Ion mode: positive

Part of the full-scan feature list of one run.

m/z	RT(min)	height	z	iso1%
141.962	4.11	3.2e1	-	-
481.066	4.11	2.8e1	-	-
409.017	4.11	1.3e1	-	-
102.021	4.11	1.3e1	-	-
130.015	4.11	1.2e1	-	-
151.039	4.12	6.5e1	-	-
130.972	4.12	3.4e1	-	-
169.050	4.12	2.8e1	-	-
323.164	4.12	1.8e1	-	-
447.073	4.13	4.6e1	-	-
177.055	4.14	1.4e1	-	-
883.362	4.14	2.0e1	-	-
956.030	4.14	1.9e1	-	-
610.221	4.15	6.1e1	-	-
619.036	4.15	5.9e1	-	-
310.026	4.15	2.4e1	-	-
584.079	4.15	1.5e1	-	-
621.031	4.15	1.2e1	-	-
592.069	4.16	6.9e1	-	-
618.027	4.16	6.5e1	-	-
593.085	4.16	4.8e1	-	-
567.302	4.16	4.7e1	-	-
1182.124	4.17	7.4e1	1	116
568.287	4.17	4.2e1	-	-
330.535	4.17	3.7e1	-	-
588.098	4.17	3.3e1	-	-
564.680	4.17	2.1e1	-	-
111.025	4.17	2.0e1	-	-
708.004	4.17	1.2e1	-	-
137.065	4.17	1.2e1	-	-
501.991	4.17	1.2e1	-	-
551.109	4.18	4.6e1	-	-
186.957	4.19	2.5e1	-	-
563.183	4.19	1.6e1	-	-
159.103	4.19	6.7e1	-	-
375.114	4.19	4.1e1	-	-
665.036	4.19	2.6e1	-	-
335.116	4.19	2.6e1	-	-
665.208	4.19	1.9e1	-	-
692.325	4.20	1.2e1	-	-
325.041	4.21	1.3e1	-	-
577.113	4.22	3.4e1	-	-
345.545	4.22	1.5e1	-	-
128.957	4.23	3.6e1	-	-
695.039	4.23	1.6e1	-	-
607.068	4.23	1.4e1	-	-
597.500	4.23	1.3e1	-	-
610.227	4.24	4.7e1	-	-
128.953	4.24	2.7e1	-	-
168.066	4.25	3.4e1	-	-
141.962	4.25	2.9e1	-	-
114.972	4.25	1.4e1	-	-
236.938	4.26	1.4e1	-	-
1211.207	4.28	6.0e1	-	-
651.039	4.28	5.3e1	-	-
619.087	4.28	5.1e1	-	-
529.015	4.28	3.9e1	-	-
1213.187	4.29	6.6e1	-	-
1783.349	4.29	4.7e1	-	-
1227.173	4.29	2.5e1	-	-
653.052	4.29	1.9e1	-	-
1215.178	4.29	1.6e1	-	-
552.283	4.30	5.8e1	-	-
633.078	4.30	4.8e1	-	-
536.199	4.30	5.1e1	-	-
599.026	4.30	4.5e1	-	-
618.105	4.30	4.3e1	-	-
279.163	4.32	6.3e1	-	-
787.172	4.33	3.5e1	-	-
102.017	4.33	1.6e1	-	-
111.989	4.33	1.5e1	-	-
154.983	4.33	1.3e1	-	-
113.970	4.35	4.4e1	-	-
579.130	4.35	3.6e1	-	-
111.023	4.35	2.9e1	-	-
158.005	4.35	2.8e1	-	-
608.913	4.35	2.1e1	-	-
110.020	4.35	1.4e1	-	-
593.108	4.35	4.4e1	-	-
535.111	4.35	4.3e1	-	-
359.209	4.35	1.8e1	-	-
112.022	4.35	1.3e1	-	-
800.372	4.35	1.2e1	-	-
741.152	4.36	5.3e1	-	-
105.038	4.38	7.3e1	-	-
536.196	4.38	5.2e1	-	-
779.122	4.38	4.6e1	-	-
355.086	4.38	3.6e1	-	-
472.005	4.38	2.1e1	-	-
102.022	4.41	1.3e1	-	-
516.266	4.41	1.2e1	-	-
630.685	4.41	2.5e1	-	-
625.721	4.42	5.6e1	-	-
373.231	4.42	3.9e1	-	-
785.123	4.42	3.8e1	-	-
786.136	4.42	3.6e1	-	-
840.053	4.42	3.2e1	-	-
235.179	4.42	2.9e1	-	-
1926.257	4.42	1.9e1	-	-
801.122	4.43	5.8e1	-	-
841.062	4.43	4.5e1	1	50
840.038	4.43	3.2e1	-	-
130.971	4.47	5.3e1	-	-
155.034	4.47	2.1e1	-	-
567.131	4.48	1.2e1	-	-
611.121	4.49	6.7e1	1	44
736.700	4.49	5.8e1	-	-
235.176	4.49	2.7e1	-	-
497.189	4.49	2.1e1	-	-
111.987	4.49	1.4e1	-	-
736.683	4.50	6.1e1	1	38
496.192	4.50	5.9e1	-	-
737.351	4.50	4.3e1	-	-
111.981	4.50	1.4e1	-	-
339.061	4.51	2.2e1	-	-
113.970	4.52	4.5e1	-	-
128.957	4.52	3.6e1	-	-
577.113	4.52	5.0e1	-	-
566.122	4.52	2.4e1	-	-
699.098	4.52	2.0e1	-	-
579.135	4.53	6.8e1	-	-
682.085	4.53	6.7e1	-	-
158.006	4.53	3.2e1	-	-
201.116	4.53	2.6e1	-	-
580.131	4.54	2.2e1	-	-
358.292	4.54	1.8e1	-	-
578.127	4.56	1.9e1	-	-
130.011	4.56	1.7e1	-	-
771.979	4.56	1.3e1	-	-
111.984	4.57	1.3e1	-	-
758.141	4.57	6.6e1	1	28
789.126	4.58	3.5e1	-	-
145.934	4.58	1.6e1	-	-
316.206	4.59	4.0e1	-	-
632.302	4.59	2.4e1	-	-
128.954	4.60	4.2e1	-	-
582.114	4.62	4.3e1	-	-
363.121	4.62	3.5e1	-	-
186.954	4.62	2.5e1	-	-
597.144	4.62	2.1e1	-	-
107.072	4.62	1.5e1	-	-
233.078	4.63	6.0e1	-	-
369.100	4.64	7.5e1	-	-
559.126	4.64	5.1e1	-	-
193.081	4.64	4.5e1	-	-
137.063	4.65	6.4e1	-	-
404.137	4.65	2.4e1	-	-
303.037	4.68	5.3e1	-	-
610.135	4.68	3.1e1	-	-
332.010	4.68	2.3e1	-	-
318.167	4.68	3.5e1	-	-
614.992	4.68	2.1e1	-	-
857.147	4.69	3.2e1	-	-
344.240	4.69	3.1e1	-	-
626.126	4.71	2.1e1	-	-
579.134	4.71	1.8e1	-	-
113.969	4.72	5.4e1	-	-
557.133	4.72	5.1e1	-	-
371.124	4.72	1.9e1	-	-
374.118	4.72	1.6e1	-	-
115.969	4.78	1.6e1	-	-
624.237	4.79	1.3e1	-	-
158.005	4.79	3.3e1	-	-
597.113	4.79	1.5e1	-	-
141.964	4.80	3.8e1	-	-
757.976	4.82	3.6e1	-	-
374.990	4.84	5.6e1	-	-
165.053	4.84	4.8e1	-	-
678.047	4.84	4.2e1	-	-
933.182	4.84	1.5e1	-	-
428.047	4.85	4.1e1	-	-
812.602	4.85	3.2e1	-	-
463.101	4.85	2.2e1	-	-
854.064	4.85	6.9e1	-	-
833.145	4.85	3.4e1	-	-
816.152	4.85	2.2e1	-	-
195.063	4.85	2.0e1	-	-
1595.193	4.86	7.3e1	-	-
1624.187	4.86	3.8e1	1	142
827.074	4.86	3.1e1	-	-
763.117	4.86	2.8e1	-	-
679.040	4.86	2.3e1	-	-
799.111	4.86	2.3e1	-	-
1596.243	4.87	4.2e1	-	-
1566.200	4.87	3.5e1	-	-
1543.262	4.87	3.3e1	-	-
826.083	4.88	4.0e1	-	-
565.113	4.88	3.9e1	-	-
914.039	4.88	2.2e1	-	-
824.563	4.88	1.5e1	-	-
1594.198	4.89	6.1e1	-	-
413.047	4.89	4.2e1	-	-
648.035	4.89	3.1e1	-	-
414.051	4.89	2.6e1	-	-
729.467	4.90	2.1e1	-	-
729.627	4.90	1.4e1	-	-
625.140	4.90	4.1e1	-	-
141.959	4.90	2.8e1	-	-
102.016	4.90	1.3e1	-	-
607.109	4.91	2.3e1	-	-
